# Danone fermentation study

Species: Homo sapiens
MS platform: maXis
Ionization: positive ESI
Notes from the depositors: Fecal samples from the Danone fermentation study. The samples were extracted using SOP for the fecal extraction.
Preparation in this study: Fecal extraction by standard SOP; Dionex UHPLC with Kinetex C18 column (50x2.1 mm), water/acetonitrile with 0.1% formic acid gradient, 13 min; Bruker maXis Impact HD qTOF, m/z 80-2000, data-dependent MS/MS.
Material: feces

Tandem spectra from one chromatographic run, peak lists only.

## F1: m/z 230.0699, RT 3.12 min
230.070 100
105.034 62
215.022 43
197.011 27
149.059 18
179.003 15
150.063 13
106.037 9
160.992 9
163.026 9
225.065 8
181.039 7
207.054 5
216.027 4
145.015 4
95.050 3
77.039 3
212.099 3
198.015 2
100.991 1
199.017 1

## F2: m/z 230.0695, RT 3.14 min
230.071 100
105.034 88
215.023 35
197.012 22
149.059 16
179.001 15
150.062 13
106.036 12
181.040 11
225.064 9
163.026 8
95.048 8
145.018 7
207.053 5
198.017 5
216.023 4
212.097 4
77.038 3
161.002 3
168.117 3
117.001 2
151.070 2
213.101 2
220.039 2
100.995 2
119.002 2
160.073 2
172.048 2

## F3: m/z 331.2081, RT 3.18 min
331.209 100
149.060 60
105.036 11
329.194 7
216.098 5
299.078 5
150.062 4
213.095 4
161.868 4
226.108 4
279.204 4
151.077 3
230.070 3
170.058 3
175.109 3
311.195 3
190.136 3
217.076 3
101.059 3
293.210 3
322.126 3
145.042 3
159.093 3
284.033 3
319.114 3
130.065 3
297.105 3
302.122 3

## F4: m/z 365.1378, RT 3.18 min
365.135 100
363.131 6
251.129 6
363.183 6
230.073 5
243.096 3
165.059 3
215.026 3
210.067 3
165.032 3
244.049 3
353.107 3
353.163 2
166.120 2
171.051 2
171.123 2
140.126 2
223.146 2
307.142 2
105.035 2
242.066 2
261.111 2
269.042 2
329.147 2
354.121 2
347.176 2
180.003 2
319.074 2

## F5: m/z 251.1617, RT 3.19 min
251.161 100
117.091 4
233.115 3
143.036 2
215.148 2
179.000 2
243.039 2
107.090 2
175.011 2
194.097 2
235.099 2
125.061 2
149.069 2
209.065 2
133.061 1
119.086 1
143.001 1
191.023 1
215.012 1
242.991 1
129.048 1
143.111 1
205.118 1
229.078 1
206.766 1
82.072 1
163.069 1

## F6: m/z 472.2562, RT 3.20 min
472.259 100
261.108 9
89.060 7
233.078 7
210.116 7
461.261 6
188.101 6
469.754 6
469.255 5
133.084 5
470.256 5
144.077 4
177.110 4
254.141 4
461.765 4
166.088 3
263.121 3
447.236 3
283.033 2
297.155 2
347.179 2
289.063 2
389.108 2
215.026 2
233.123 2
305.168 2
87.045 2
296.327 2

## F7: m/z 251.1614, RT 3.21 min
251.161 100
242.117 3
229.092 2
249.156 2
247.085 2
98.973 2
105.037 2
161.079 2
179.070 2
238.077 2
160.993 2
152.072 1
204.062 1
105.070 1
238.048 1
152.100 1
216.076 1
247.063 1
168.018 1
191.098 1
184.057 1

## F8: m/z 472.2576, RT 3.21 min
472.259 100
233.076 20
261.111 17
89.060 9
262.116 9
188.105 8
469.246 7
144.077 7
265.139 6
461.272 4
133.081 4
177.112 4
232.127 4
345.168 4
470.261 4
276.158 4
442.163 3
166.069 3
351.178 3
218.104 3
469.747 3
260.112 3
308.068 3
404.147 3
290.106 3
461.767 3
107.029 3
197.775 3

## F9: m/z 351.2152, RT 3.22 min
349.208 100
315.211 73
235.091 71
293.171 71
177.091 69
297.133 67
333.158 56
151.067 55
333.201 55
248.099 53
209.102 47
325.967 47
91.055 45
287.015 44
152.070 42
227.203 42
113.062 40
199.110 40
240.059 38
267.056 38
267.088 38
330.046 38
119.083 36
161.134 36
325.100 36
149.047 35
258.017 35
273.194 35

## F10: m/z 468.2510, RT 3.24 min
344.174 100
468.248 99
285.159 38
343.165 25
261.107 22
345.177 19
211.124 18
225.142 12
133.083 12
177.115 10
286.161 9
466.229 9
363.139 8
233.078 7
271.140 7
329.151 6
346.182 6
89.059 6
124.085 6
257.090 5
178.996 4
265.160 4
199.103 4
284.150 4
180.091 4
269.131 4
317.795 4
298.183 4

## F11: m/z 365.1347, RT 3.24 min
365.138 100
349.200 3
251.120 3
155.066 2
225.112 2
262.152 2
363.180 2
259.149 2
251.103 2
355.056 2
131.079 2
350.119 2
256.083 2
291.077 2
291.158 2
85.049 2
109.081 2
363.134 2
309.181 2
126.094 2
171.102 2
252.132 2
141.068 2
228.986 2
232.119 2
263.182 2
303.079 2
151.040 1

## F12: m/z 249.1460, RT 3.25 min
249.147 100
99.081 5
85.085 5
213.094 5
205.114 5
197.018 5
137.057 4
161.059 4
74.931 4
105.032 4
151.016 4
195.058 4
173.083 3
156.996 3
224.955 3

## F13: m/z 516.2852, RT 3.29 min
516.284 100
211.169 19
513.284 7
462.259 7
505.297 6
144.074 6
513.824 5
133.087 5
89.064 5
513.776 5
177.111 4
505.788 4
166.088 4
210.113 3
233.079 3
136.121 3
506.288 2
298.165 2
251.082 2
221.147 2
209.065 2
505.750 2
81.070 2
303.118 2
106.866 2
283.053 2
307.109 2
463.294 2

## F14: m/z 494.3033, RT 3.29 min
133.085 100
89.060 69
199.125 34
155.098 34
221.141 28
177.112 27
87.044 21
102.070 18
297.147 15
483.275 15
168.106 13
80.055 13
142.088 12
133.047 12
131.065 10
471.155 9
117.089 9
339.657 9
467.094 8
233.085 8
459.142 8
120.079 7
450.906 7
181.036 7
448.772 7
148.905 7
175.068 7
176.058 7

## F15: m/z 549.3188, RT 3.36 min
337.104 100
338.109 35
89.059 33
233.076 19
133.085 19
188.104 16
177.110 10
144.075 10
265.161 6
166.088 6
232.129 6
234.079 6
337.056 6
549.326 5
134.093 5
221.135 5
254.146 4
338.072 3
339.109 3
155.097 3
233.111 3
437.237 3
547.340 3
355.158 3
194.922 3
479.256 3
505.294 2
530.220 2

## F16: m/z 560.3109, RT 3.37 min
560.311 100
549.319 9
557.304 9
210.120 7
557.837 7
133.086 5
549.823 4
558.330 4
89.058 4
558.300 4
550.327 3
337.101 3
298.166 3
254.143 3
557.266 3
232.129 2
276.158 2
261.108 2
166.087 2
234.077 2
283.769 2
261.132 2
347.180 2
281.142 2
175.103 2
233.079 2
349.160 2
351.209 2

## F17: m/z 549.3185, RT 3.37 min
337.105 100
338.107 19
233.076 15
89.059 12
133.087 10
177.112 7
188.104 6
166.088 5
232.134 5
337.068 4
339.117 4
221.134 3
367.062 2
164.041 2

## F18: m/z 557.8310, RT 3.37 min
89.059 100
232.130 96
254.143 62
133.081 50
407.186 46
131.079 44
285.081 44
550.327 42
556.262 39
345.126 38
261.151 36
403.034 35
281.142 33
241.077 32
290.044 31
124.072 30
289.144 29
340.113 29
480.187 29
103.036 28
177.124 28
167.080 27
177.105 27
185.950 27
255.137 27
287.129 27
327.125 27
361.122 27

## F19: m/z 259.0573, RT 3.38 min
259.058 100
236.116 37
215.026 36
232.144 28
185.074 25
105.034 23
228.106 23
194.081 23
149.061 22
197.119 22
228.057 22
198.140 20
207.155 20
98.973 19
234.071 19
212.196 18
234.940 18
155.108 17
163.112 17
225.089 17
186.147 16
214.997 16
248.096 16
127.034 14
240.141 14
128.016 13
139.071 13
151.077 13

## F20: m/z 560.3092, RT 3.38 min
560.313 100
337.104 44
89.062 30
549.812 14
133.085 13
155.102 13
557.307 11
321.156 11
232.133 11
558.345 10
164.108 9
243.159 9
338.105 8
221.131 8
117.090 7
146.096 7
177.104 6
472.196 6
196.083 6
216.035 6
371.143 6
233.076 6
298.161 6
153.122 5
219.114 5
234.134 5
80.048 5
102.063 5

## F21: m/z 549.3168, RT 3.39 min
337.104 100
233.078 27
338.109 20
166.087 5
188.101 4
133.086 3
321.127 3
339.117 3
210.127 3
151.038 3
323.179 2
409.235 2
529.256 2
234.084 2

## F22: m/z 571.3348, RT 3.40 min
89.059 100
365.132 85
133.085 81
177.112 57
254.140 34
144.077 32
199.123 25
261.108 24
188.103 23
569.341 22
181.050 21
178.114 20
184.074 20
337.097 19
243.156 17
105.033 16
402.744 16
272.187 15
232.127 14
397.070 14
210.112 14
543.172 13
233.135 12
307.126 12
325.156 12
363.163 12
400.180 12
431.238 12

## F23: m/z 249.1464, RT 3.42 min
249.143 100
209.158 10
183.081 6
200.095 6
93.067 5
111.042 5
201.877 5
165.052 5
219.086 4
215.026 4
181.130 4
207.103 4
221.864 4
191.056 3
204.101 3

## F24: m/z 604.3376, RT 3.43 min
604.337 100
289.106 19
601.855 18
593.343 10
89.059 9
602.350 7
601.320 7
365.139 6
276.164 6
594.340 6
133.083 5
253.137 4
177.112 4
241.138 4
291.153 3
593.854 3
339.102 3
387.158 3
254.138 3
529.027 3
188.113 3
524.566 3
304.148 3
210.113 3
161.119 2
232.125 2
167.073 2
223.155 2

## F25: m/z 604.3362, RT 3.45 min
604.335 100
365.141 17
601.852 12
587.293 11
89.058 10
601.329 10
133.085 9
593.349 9
177.113 8
254.137 8
474.184 6
330.102 6
451.166 5
593.702 5
131.075 5
191.111 5
261.109 5
329.100 5
414.068 5
221.032 5
602.370 5
193.109 4
101.055 4
291.159 4
295.233 4
337.097 4
441.159 4
601.203 4

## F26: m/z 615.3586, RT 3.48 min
613.295 100
365.148 80
133.088 43
89.061 38
188.102 33
366.153 31
250.099 24
210.116 22
209.081 20
316.110 20
197.051 19
612.357 19
254.140 19
315.143 18
612.223 18
207.075 17
471.170 17
337.103 17
503.310 16
211.071 16
232.125 16
615.360 16
308.171 15
490.233 15
400.133 14
418.099 14
321.156 13
396.033 13

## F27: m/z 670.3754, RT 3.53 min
670.373 100
667.896 49
668.390 19
668.273 14
337.111 13
133.087 11
667.381 10
382.121 10
480.099 10
328.188 9
666.357 9
491.030 9
103.051 9
338.113 9
308.132 8
210.119 8
384.021 8
257.937 8
342.167 8
596.741 8
366.154 8
506.230 8
567.298 8
194.059 7
268.108 7
320.687 7
483.192 7
365.152 7

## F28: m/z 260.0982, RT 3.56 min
107.050 100
129.095 72
103.015 70
158.971 67
150.090 59
215.979 57
174.969 54
79.054 52
161.095 52
179.094 50
101.917 46
182.121 46
176.967 43
138.090 41
187.029 41
217.047 41
232.996 41
168.997 39

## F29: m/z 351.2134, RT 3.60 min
351.214 100
349.162 17
349.198 11
333.204 5
193.138 3
284.098 3
238.929 3
177.141 3
153.098 2
140.044 2
333.117 2
109.104 2
147.133 2
167.147 2
260.069 2
265.100 2
325.054 2
245.148 2
84.081 2
190.962 2
193.017 2
217.058 2
141.097 2
166.050 2
181.119 2
349.079 2
264.123 2
291.152 2

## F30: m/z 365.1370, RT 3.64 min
365.135 100
363.174 5
243.103 3
336.019 3
105.033 3
197.059 2
190.125 2
111.085 2
254.028 2
158.965 2
181.057 2
278.078 2
284.059 2
345.170 2
361.727 2
363.211 2
97.058 2
125.096 2
219.023 2
256.124 2
276.164 2
185.086 2
288.118 2
346.141 2
155.975 2
209.078 2
307.692 2
320.968 2

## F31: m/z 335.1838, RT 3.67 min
335.181 100
149.059 21
150.062 10
227.244 6
240.869 6
236.126 6
285.065 6
216.110 6
193.068 5
164.065 5
211.076 5
221.068 5
147.084 5
151.044 5
255.127 5
282.028 5
333.260 5
131.065 4
333.171 4
112.075 4
320.099 4
223.056 4
179.003 4
257.007 4
300.269 4
279.091 4
91.957 3
105.033 3

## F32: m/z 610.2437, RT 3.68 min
337.104 100
338.108 32
335.179 21
414.301 20
180.102 20
303.165 18
365.139 14
336.187 10
339.260 10
607.331 9
295.151 9
337.042 8
238.112 8
607.382 8
607.990 8
440.153 7
239.016 7
268.145 7
324.234 7
402.200 7
415.140 7
174.057 7
339.110 7
189.169 7
205.116 7
368.051 7
296.120 6
298.126 6

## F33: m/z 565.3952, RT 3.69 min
565.393 100
337.102 13
251.161 6
563.323 5
337.062 4
285.064 4
459.678 4
541.291 4
120.159 3
137.058 3
279.146 3
165.133 3
179.102 3
562.998 3
229.024 3
518.214 3
547.397 3
135.118 3
140.174 3
204.089 3
229.125 3
529.383 3
335.171 3
386.169 3
520.070 3
140.070 3
245.114 3
266.152 3

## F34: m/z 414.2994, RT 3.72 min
414.302 100
173.135 24
215.175 20
310.113 18
158.084 16
359.076 14
273.094 13
109.102 12
201.164 11
339.263 11
258.963 10
313.135 10
105.032 10
85.065 10
93.070 10
318.104 10
161.132 9
183.123 9
289.139 9
394.144 9
321.275 9
138.087 8
164.111 8
253.106 8
263.171 8
187.148 8
261.046 8
374.195 8

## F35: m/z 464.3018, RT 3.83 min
464.296 100
446.292 63
353.252 35
335.238 29
354.252 26
199.149 17
243.137 17
201.164 16
462.261 15
147.109 14
121.100 14
373.276 13
307.245 13
371.254 12
159.115 12
213.168 12
412.280 11
389.264 11
428.276 11
429.286 11
285.203 10
372.262 10
446.238 10
198.139 10
410.253 10
197.137 10
181.091 9
253.152 9

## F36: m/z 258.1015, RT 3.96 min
258.101 100
215.023 66
197.083 30
163.075 25
105.034 24
197.013 23
179.001 18
164.078 18
206.089 15
160.991 10
117.092 7
209.067 6
191.058 6
198.015 4
216.026 4
145.072 4
118.096 4
239.138 4
106.037 4
240.132 4
233.037 3
255.051 3
154.075 3
115.009 2
123.041 2
139.074 2
112.990 2
189.037 2

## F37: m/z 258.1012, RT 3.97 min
258.101 100
215.022 26
197.082 25
164.078 20
105.033 18
197.012 17
163.076 16
206.086 16
240.130 6
117.090 6
179.003 4
239.124 4
160.989 4
198.083 3
198.014 3
255.060 2
118.094 2
81.072 2
191.056 2
209.071 2
123.045 2
145.069 2
85.027 2
165.997 2
216.024 2
161.995 2
207.096 1
200.166 1

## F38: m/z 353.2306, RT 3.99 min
353.229 100
351.210 11
217.080 4
215.022 4
291.137 4
107.086 3
196.152 3
337.289 3
229.104 3
317.180 3
197.011 3
178.125 2
279.157 2
178.999 2
231.150 2
284.119 2
114.057 2
119.084 2
152.099 2
199.018 2
184.137 2
193.133 2
258.097 2
274.008 2
337.165 2
123.079 2
179.106 2
308.230 2

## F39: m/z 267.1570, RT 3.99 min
267.156 100
249.145 11
131.085 7
210.049 6
179.065 6
220.019 5
248.148 5
109.063 5
167.106 5
167.039 5
149.098 4
106.035 4
215.021 4
248.123 4
110.980 4
155.107 4
194.023 4
96.088 4
206.089 4
212.118 4
157.018 3
165.121 3
177.023 3
191.017 3
239.079 3
180.998 3
199.050 3
212.984 3

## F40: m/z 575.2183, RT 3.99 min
337.104 100
261.109 56
338.107 17
262.115 7
339.107 3
365.144 2

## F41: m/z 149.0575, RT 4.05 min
149.059 100
105.034 32
135.105 3
139.054 2

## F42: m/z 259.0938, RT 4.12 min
259.093 100
247.149 1

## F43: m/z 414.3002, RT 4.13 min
414.306 100
171.104 52
227.127 42
339.267 30
187.151 27
259.094 26
189.161 25
189.117 24
83.090 23
321.258 22
97.100 21
337.256 21
159.111 20
157.099 18
201.163 18
290.167 18
81.072 17
117.069 17
261.107 17
76.038 16
135.083 15
149.060 15
412.284 14
158.079 13
322.240 12
142.087 12
209.070 12
350.200 12

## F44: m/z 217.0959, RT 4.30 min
217.098 100
105.034 12
195.120 8
197.027 7
169.948 6
204.056 6
179.010 6
168.137 6
215.031 6
151.939 5
215.003 5
176.978 5
145.066 5
177.093 4
184.070 4
195.051 4
160.986 4

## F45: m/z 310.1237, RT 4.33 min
166.955 100
116.017 43
100.020 34
118.030 24
310.127 17
223.016 15
254.060 11
184.967 8
197.997 8
293.209 8
279.080 7
167.959 7
308.189 6
155.087 4
278.100 4
99.082 4
242.042 3
179.022 3
195.112 3
188.150 3
279.151 3
281.152 3
97.102 3
213.152 3
256.048 3
207.130 2
84.045 2
138.096 2

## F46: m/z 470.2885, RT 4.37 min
470.291 100
261.105 24
233.077 14
262.112 9
288.134 6
253.082 6
467.254 6
289.152 5
291.166 5
397.239 5
123.045 5
151.075 4
163.074 4
389.162 4
275.086 4
123.119 4
161.037 4
335.181 4
357.291 4
149.059 4
343.037 4
437.717 4
215.004 4
242.032 4
283.150 4
362.694 4
449.331 4
468.308 3

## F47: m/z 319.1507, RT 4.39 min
319.149 100
261.117 16
150.063 15
197.115 15
267.887 11
151.067 10
175.063 8
216.073 8
221.079 8
275.991 8
185.136 7
215.026 7
174.135 7
257.956 7
317.134 7
317.279 7
193.157 6
234.211 6
237.216 6
204.919 6
219.136 5
317.176 5
242.998 5

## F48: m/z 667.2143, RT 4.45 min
353.099 100
337.104 53
354.105 18
338.108 12

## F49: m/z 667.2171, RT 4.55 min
353.097 100
337.105 94
338.105 26
609.254 15
261.117 10
227.145 10
335.225 9
549.235 8
354.104 7
490.219 7
185.132 6
610.255 6
325.195 6
169.100 6
487.283 5
151.078 5
261.086 5
339.116 5
358.197 5
484.260 5
367.136 5
373.281 5
124.050 5
445.100 5
623.026 5
175.883 4
395.112 4
489.170 4

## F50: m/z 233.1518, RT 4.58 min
233.153 100
209.081 14
116.960 9
169.933 6
148.087 6
197.014 6
105.031 5
121.066 5

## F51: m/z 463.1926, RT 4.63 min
463.192 100
347.109 16
461.297 5
414.293 4
461.261 4
163.076 3
273.149 3
461.224 3
413.773 3
277.175 3
387.172 2
157.081 2
398.944 2
441.366 2
178.054 2
446.351 2
202.105 2
124.076 2
172.967 2
239.169 2
243.211 2
405.179 2
177.128 2
291.145 2
339.258 2
76.041 2
212.027 2
282.078 2
